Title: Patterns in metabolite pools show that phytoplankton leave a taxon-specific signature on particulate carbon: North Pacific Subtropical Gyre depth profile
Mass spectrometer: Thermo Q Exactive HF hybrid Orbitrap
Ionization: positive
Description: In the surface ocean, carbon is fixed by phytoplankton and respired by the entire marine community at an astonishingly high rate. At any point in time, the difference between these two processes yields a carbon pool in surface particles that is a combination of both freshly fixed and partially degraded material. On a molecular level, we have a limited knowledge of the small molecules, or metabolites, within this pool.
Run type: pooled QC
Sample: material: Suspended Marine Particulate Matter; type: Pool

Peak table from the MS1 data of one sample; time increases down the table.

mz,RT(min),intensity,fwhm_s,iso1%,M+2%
144.077,0.25,8.8e4,29,-,-
209.154,0.25,4.8e4,28,-,-
185.104,0.25,3.6e4,29,-,-
186.124,0.25,3.3e4,29,-,-
144.102,0.25,3.0e4,29,-,-
198.124,0.25,3.0e4,28,-,-
143.101,0.25,3.0e4,29,-,-
110.080,0.25,2.6e4,29,-,-
129.055,0.25,2.4e4,13,-,-
175.108,0.25,2.1e4,14,-,-
215.114,0.25,1.8e4,9,-,-
147.113,0.25,1.7e4,3,-,-
116.053,0.25,1.7e4,3,-,-
107.071,0.25,1.7e5,28,-,-
98.061,0.25,1.2e5,29,-,-
128.082,0.25,1.1e5,29,-,-
171.138,0.25,9.5e4,27,-,-
110.061,0.25,6.1e4,29,-,-
116.017,0.25,4.9e4,26,-,-
171.124,0.25,3.3e4,28,-,-
153.055,0.25,2.7e4,29,-,-
208.156,0.25,2.5e4,28,-,-
175.112,0.25,2.3e4,10,-,-
167.107,0.26,6.4e4,27,-,-
169.123,0.26,6.1e4,27,-,-
154.134,0.26,5.8e4,29,-,-
199.119,0.26,4.3e4,29,-,-
149.060,0.26,4.0e4,27,-,-
213.983,0.26,2.9e4,22,-,-
149.096,0.26,2.5e4,23,-,-
354.033,0.26,2.0e4,4,-,-
172.957,0.27,2.4e5,29,-,-
136.062,0.27,1.9e5,3,-,-
194.118,0.27,1.4e5,29,-,-
183.124,0.27,1.0e5,29,-,-
117.103,0.27,5.8e4,29,-,-
141.047,0.27,5.3e4,2,-,-
143.070,0.27,3.4e4,29,-,-
195.102,0.27,3.1e4,25,-,-
207.125,0.27,2.2e4,9,-,-
144.066,0.27,2.0e4,14,-,-
161.133,0.27,1.9e4,8,-,-
521.136,0.27,1.9e4,4,-,-
165.128,0.27,1.8e4,6,-,-
99.092,0.27,1.8e5,30,-,-
165.114,0.27,1.3e5,29,-,-
123.056,0.27,9.6e4,30,-,-
130.134,0.27,8.4e4,29,-,-
102.067,0.27,5.1e4,29,-,-
130.087,0.27,4.9e4,29,-,-
146.129,0.27,3.8e4,29,-,-
165.046,0.27,2.6e4,19,-,-
181.145,0.27,2.3e4,5,-,-
224.151,0.27,2.1e4,29,-,-
127.087,0.28,2.7e5,30,-,-
113.108,0.28,2.6e5,30,-,-
115.087,0.28,1.9e5,29,-,-
169.145,0.28,1.1e5,29,-,-
151.098,0.28,6.2e4,2,-,-
110.522,0.28,3.4e4,26,-,-
134.064,0.28,3.4e4,29,-,-
105.034,0.28,2.5e4,28,-,-
169.159,0.28,2.1e4,26,-,-
197.117,0.28,1.7e4,3,-,-
181.122,0.28,4.1e4,25,-,-
153.102,0.28,2.8e4,30,-,-
137.988,0.28,2.8e4,28,-,-
213.135,0.28,2.7e4,28,-,-
177.128,0.28,2.5e4,26,-,-
196.108,0.28,2.3e4,20,-,-
151.087,0.28,1.9e4,13,-,-
152.995,0.29,6.8e4,29,-,-
165.091,0.29,2.8e4,28,-,-
147.080,0.29,2.1e4,8,-,-
141.055,0.29,1.9e4,8,-,-
174.957,0.29,1.9e4,4,-,-
156.966,0.29,1.8e4,4,-,-
144.982,0.29,1.8e4,3,-,-
237.149,0.29,1.7e4,12,-,-
110.020,0.30,3.0e5,25,-,-
339.069,0.30,4.1e4,24,-,-
158.129,0.30,2.9e4,28,-,-
169.086,0.30,2.7e4,28,-,-
171.101,0.30,2.7e4,2,-,-
177.091,0.30,2.6e4,26,-,-
151.035,0.30,2.4e4,9,-,-
188.564,0.30,2.4e4,19,-,-
111.985,0.30,2.2e4,3,-,-
136.052,0.30,1.8e4,9,-,-
98.985,0.30,6.1e4,29,-,-
142.134,0.30,2.9e4,28,-,-
179.129,0.30,2.0e4,19,-,-
186.118,0.30,1.9e4,4,-,-
151.098,0.31,5.4e4,17,-,-
177.055,0.31,3.7e4,24,-,-
294.000,0.31,3.3e4,24,-,-
177.164,0.31,3.2e4,19,-,-
211.170,0.31,3.1e4,27,-,-
155.991,0.31,3.0e4,28,-,-
214.118,0.31,2.4e4,4,-,-
237.001,0.31,1.8e4,6,-,-
139.098,0.31,2.0e5,29,-,-
144.113,0.31,1.8e5,29,-,-
167.129,0.31,1.6e5,29,-,-
129.103,0.31,1.4e5,29,-,-
156.077,0.31,1.3e5,30,-,-
130.098,0.31,1.1e5,29,-,-
186.185,0.31,9.4e4,27,-,-
112.095,0.31,7.1e4,29,-,-
159.077,0.31,6.0e4,29,-,-
184.108,0.31,5.8e4,29,-,-
174.088,0.31,5.4e4,30,-,-
185.140,0.31,5.4e4,29,-,-
170.129,0.31,5.2e4,29,-,-
141.114,0.31,4.9e4,29,-,-
159.113,0.31,4.2e4,29,-,-
167.143,0.31,3.5e4,27,-,-
217.107,0.31,3.4e4,25,-,-
181.159,0.31,3.0e4,27,-,-
200.103,0.31,3.0e4,28,-,-
100.059,0.31,2.5e4,30,-,-
195.175,0.31,2.4e4,19,-,-
193.145,0.31,2.3e4,6,-,-
181.988,0.31,2.2e4,17,-,-
227.114,0.31,1.8e4,3,-,-
223.170,0.31,1.8e4,4,-,-
123.075,0.32,2.1e4,5,-,-
196.017,0.32,2.0e4,4,-,-
209.140,0.32,2.0e4,8,-,-
177.114,0.32,1.8e4,5,-,-
199.988,0.33,1.0e5,29,-,-
151.076,0.33,3.4e4,28,-,-
202.083,0.33,2.7e4,28,-,-
180.990,0.33,2.6e4,28,-,-
173.081,0.33,1.9e4,5,-,-
200.038,0.33,1.7e4,4,-,-
98.513,0.33,2.1e5,29,-,-
171.102,0.33,2.9e4,2,-,-
204.139,0.33,2.8e4,28,-,-
142.086,0.33,2.7e4,30,-,-
427.379,0.33,2.0e4,7,-,-
215.114,0.33,1.9e4,4,-,-
128.090,0.33,1.8e4,10,-,-
158.093,0.34,1.4e5,29,-,-
135.077,0.34,1.0e5,29,-,-
149.133,0.34,3.3e4,26,-,-
159.158,0.34,2.7e4,24,-,-
193.109,0.34,2.0e4,9,-,-
144.982,0.34,1.9e4,2,-,-
172.072,0.34,3.5e4,29,-,-
214.900,0.35,3.0e4,10,-,-
171.102,0.35,2.8e4,6,-,-
181.086,0.35,2.4e4,28,-,-
109.023,0.35,2.1e4,6,-,-
95.069,0.35,1.9e4,5,-,-
197.140,0.35,1.7e4,7,-,-
174.124,0.36,7.0e4,29,-,-
227.201,0.36,3.3e4,26,-,-
175.112,0.36,1.7e4,6,-,-
229.130,0.36,2.4e4,23,-,-
104.090,0.36,2.3e4,27,-,-
111.985,0.36,1.9e4,8,-,-
158.154,0.37,2.3e5,25,-,-
179.064,0.37,2.4e4,25,-,-
186.118,0.37,2.0e4,4,-,-
111.081,0.37,7.5e4,13,-,-
146.093,0.37,6.0e4,29,-,-
131.045,0.37,5.3e4,29,-,-
116.071,0.38,2.9e5,30,-,-
133.061,0.38,1.2e5,30,-,-
157.097,0.38,7.7e4,29,-,-
136.062,0.38,6.5e4,4,-,-
132.113,0.38,3.1e4,28,-,-
196.119,0.39,2.0e4,11,-,-
118.087,0.40,4.6e4,29,-,-
207.124,0.40,2.0e4,4,-,-
249.185,0.40,7.7e4,26,-,-
132.077,0.40,4.0e4,29,-,-
197.154,0.40,3.4e4,27,-,-
250.051,0.40,1.9e4,7,-,-
155.118,0.40,1.8e4,7,-,-
113.083,0.40,1.7e4,5,-,-
183.102,0.41,2.7e4,24,-,-
173.080,0.41,1.9e4,5,-,-
172.170,0.42,3.4e4,27,-,-
208.191,0.42,2.6e4,24,-,-
92.035,0.42,2.4e4,16,-,-
201.135,0.42,2.1e4,21,-,-
99.014,0.42,1.8e4,3,-,-
227.164,0.42,1.7e4,4,-,-
183.989,0.42,2.1e4,29,-,-
216.096,0.43,1.1e5,14,-,-
195.138,0.43,3.4e4,26,-,-
269.248,0.43,2.0e4,11,-,-
90.056,0.43,4.2e4,29,-,-
101.108,0.43,2.9e4,28,-,-
187.119,0.43,2.5e4,28,-,-
136.062,0.44,6.5e4,4,-,-
148.080,0.44,3.1e4,28,-,-
139.050,0.45,1.7e4,4,-,-
186.088,0.45,9.0e4,29,-,-
116.082,0.46,1.4e5,29,-,-
96.081,0.46,1.0e5,30,-,-
132.085,0.46,1.0e5,29,-,-
211.119,0.46,4.5e4,29,-,-
177.087,0.46,3.8e4,29,-,-
171.102,0.46,2.7e4,3,-,-
129.128,0.46,2.0e4,9,-,-
193.145,0.46,1.7e4,4,-,-
265.253,0.46,1.7e4,5,-,-
149.092,0.49,5.3e4,30,-,-
145.035,0.49,4.9e4,27,-,-
179.066,0.49,1.9e4,8,-,-
198.088,0.49,1.8e4,11,-,-
167.549,0.51,2.3e4,5,-,-
177.114,0.51,1.8e4,8,-,-
109.023,0.51,1.8e4,5,-,-
214.064,0.51,5.5e4,19,-,-
99.075,0.51,3.1e4,29,-,-
122.020,0.51,2.1e4,20,-,-
214.124,0.51,1.8e4,2,-,-
117.066,0.52,3.3e5,29,-,-
100.087,0.52,2.4e5,29,-,-
102.055,0.52,1.8e5,29,-,-
172.108,0.52,1.8e5,29,-,-
145.097,0.52,1.1e5,29,-,-
155.082,0.52,8.9e4,29,-,-
188.103,0.52,8.2e4,29,-,-
130.061,0.52,8.1e4,29,-,-
106.050,0.52,6.8e4,29,-,-
91.051,0.52,5.6e4,29,-,-
175.072,0.52,5.2e4,29,-,-
213.185,0.52,4.0e4,25,-,-
143.045,0.52,3.9e4,30,-,-
148.061,0.52,3.6e4,29,-,-
200.147,0.52,3.3e4,29,-,-
130.069,0.52,3.2e4,29,-,-
141.077,0.52,3.2e4,28,-,-
299.258,0.52,2.2e4,18,-,-
185.117,0.52,2.2e4,21,-,-
230.065,0.52,2.2e4,13,-,-
215.114,0.52,2.2e4,7,-,-
184.072,0.52,2.1e4,9,-,-
200.038,0.52,2.0e4,5,-,-
150.040,0.52,2.0e4,5,-,-
123.075,0.52,1.9e4,10,-,-
198.107,0.52,1.9e4,10,-,-
109.029,0.52,1.8e4,2,-,-
269.211,0.52,1.8e4,13,-,-
298.042,0.52,1.7e4,6,-,-
207.125,0.52,1.7e4,3,-,-
136.062,0.52,1.6e5,2,-,-
182.136,0.52,1.4e5,25,-,-
216.096,0.52,1.4e5,7,-,-
195.088,0.52,1.2e5,21,-,-
96.053,0.52,1.2e5,30,-,-
127.050,0.52,1.2e5,30,-,-
163.072,0.52,9.4e4,29,-,-
195.123,0.52,7.1e4,20,-,-
127.039,0.52,6.3e4,29,-,-
248.051,0.52,5.6e4,29,-,-
161.056,0.52,4.5e4,29,-,-
141.047,0.52,3.6e4,4,-,-
155.070,0.52,3.0e4,28,-,-
271.227,0.52,3.0e4,14,-,-
241.217,0.52,3.0e4,26,-,-
436.343,0.52,2.4e4,21,-,-
209.104,0.52,2.4e4,11,-,-
133.076,0.52,2.2e4,10,-,-
316.053,0.52,2.2e4,13,-,-
237.222,0.52,2.2e4,19,-,-
223.170,0.52,2.1e4,10,-,-
231.116,0.52,2.1e4,3,-,-
179.143,0.52,2.0e4,4,-,-
223.097,0.52,2.0e4,14,-,-
224.064,0.52,1.9e4,2,-,-
193.145,0.52,1.8e4,4,-,-
201.124,0.52,1.8e4,4,-,-
133.086,0.52,1.8e4,11,-,-
209.140,0.52,1.7e4,5,-,-
213.284,0.53,3.4e4,10,-,-
214.900,0.53,3.4e4,5,-,-
152.017,0.53,3.0e4,30,-,-
195.175,0.53,1.8e4,4,-,-
158.986,0.53,1.8e4,3,-,-
226.975,0.54,2.5e4,28,-,-
110.084,0.54,1.9e4,8,-,-
145.061,0.54,1.2e5,29,-,-
112.076,0.54,7.7e4,29,-,-
132.066,0.54,7.1e4,29,-,-
120.066,0.54,2.9e4,28,-,-
166.991,0.54,2.7e4,3,-,-
113.024,0.54,2.6e4,30,-,-
129.122,0.54,2.5e4,28,-,-
155.975,0.54,2.4e4,4,-,-
142.967,0.54,2.3e4,2,-,-
250.048,0.54,1.8e4,4,-,-
120.024,0.55,1.3e5,3,-,-
143.040,0.55,1.2e5,3,-,-
138.480,0.55,7.0e4,2,-,-
158.003,0.55,5.8e4,3,-,-
125.964,0.55,5.4e4,3,-,-
130.008,0.55,5.0e4,2,-,-
171.088,0.55,2.6e4,29,-,-
167.999,0.55,2.5e4,25,-,-
133.097,0.55,1.9e5,29,-,-
143.082,0.55,1.2e5,30,-,-
161.092,0.55,4.5e4,29,-,-
176.103,0.55,3.7e4,29,-,-
204.098,0.55,3.0e4,29,-,-
251.929,0.55,2.9e4,3,-,-
149.056,0.55,2.3e4,28,-,-
138.055,0.55,1.7e4,2,-,-
170.093,0.56,1.7e5,29,-,-
104.071,0.56,1.2e5,29,-,-
134.045,0.56,1.0e5,29,-,-
160.108,0.56,7.8e4,29,-,-
173.092,0.56,5.9e4,29,-,-
255.011,0.56,4.3e4,25,-,-
175.108,0.56,2.4e4,12,-,-
171.101,0.56,2.4e4,1,-,-
227.114,0.56,2.3e4,11,-,-
134.081,0.56,2.2e4,17,-,-
140.071,0.56,1.8e4,4,-,-
139.963,0.56,1.7e4,9,-,-
139.982,0.57,4.9e4,29,-,-
115.095,0.57,4.4e4,20,-,-
141.007,0.58,2.4e5,1,-,-
300.075,0.59,3.3e5,2,-,-
279.978,0.59,3.2e5,2,-,-
333.931,0.59,3.1e5,2,-,-
308.448,0.59,3.0e5,2,-,-
307.449,0.59,2.9e5,2,-,-
165.051,0.60,3.3e5,2,-,-
119.490,0.60,3.2e5,3,-,-
249.954,0.60,2.9e5,1,-,-
283.456,0.60,2.8e5,2,-,-
186.497,0.60,2.7e5,3,-,-
281.451,0.60,2.7e5,2,-,-
399.898,0.60,2.7e5,2,-,-
334.429,0.60,2.7e5,2,-,-
325.089,0.60,2.6e5,2,-,-
103.051,0.60,2.5e5,2,-,-
295.959,0.60,2.4e5,4,-,-
392.907,0.60,2.3e5,2,-,-
240.034,0.60,1.9e5,2,-,-
213.001,0.60,1.8e5,2,-,-
485.374,0.60,3.2e5,2,-,-
186.971,0.60,3.2e5,1,-,-
284.929,0.60,2.9e5,2,-,-
460.882,0.60,2.9e5,2,-,-
396.902,0.60,2.7e5,2,-,-
341.419,0.60,2.6e5,2,-,-
155.514,0.61,3.3e5,3,-,-
294.451,0.61,3.2e5,3,-,-
346.918,0.61,3.0e5,1,-,-
171.501,0.61,3.0e5,2,-,-
272.446,0.61,2.5e5,3,-,-
502.872,0.61,2.3e5,2,-,-
385.904,0.61,2.3e5,3,-,-
217.470,0.61,3.3e5,3,-,-
306.939,0.61,3.2e5,2,-,-
165.508,0.61,3.2e5,3,-,-
237.972,0.61,3.0e5,3,-,-
398.898,0.61,3.0e5,2,-,-
326.454,0.61,3.0e5,2,-,-
184.482,0.61,2.8e5,2,-,-
120.976,0.61,2.8e5,2,-,-
222.655,0.61,2.7e5,3,-,-
155.980,0.61,2.7e5,2,-,-
314.977,0.61,2.6e5,2,-,-
241.032,0.61,2.4e5,2,-,-
310.441,0.61,2.4e5,2,-,-
437.404,0.61,2.4e5,2,-,-
345.414,0.61,2.3e5,2,-,-
417.889,0.62,3.3e5,2,-,-
357.920,0.62,3.3e5,3,-,-
433.884,0.62,3.2e5,2,-,-
298.934,0.62,3.2e5,2,-,-
304.468,0.62,3.0e5,3,-,-
139.487,0.62,3.0e5,2,-,-
368.399,0.62,3.0e5,2,-,-
425.878,0.62,2.7e5,2,-,-
438.403,0.62,2.6e5,2,-,-
243.501,0.62,2.6e5,3,-,-
279.437,0.62,2.6e5,2,-,-
248.030,0.62,1.9e5,2,-,-
231.993,0.62,3.3e5,3,-,-
377.936,0.62,3.2e5,2,-,-
434.884,0.62,3.1e5,1,-,-
242.471,0.62,3.1e5,2,-,-
446.391,0.62,2.9e5,2,-,-
362.408,0.62,2.9e5,1,-,-
167.489,0.62,2.9e5,2,-,-
227.457,0.62,2.8e5,2,-,-
239.981,0.62,2.8e5,1,-,-
258.955,0.62,2.6e5,2,-,-
445.393,0.62,2.6e5,1,-,-
220.485,0.62,2.6e5,1,-,-
220.467,0.62,2.6e5,1,-,-
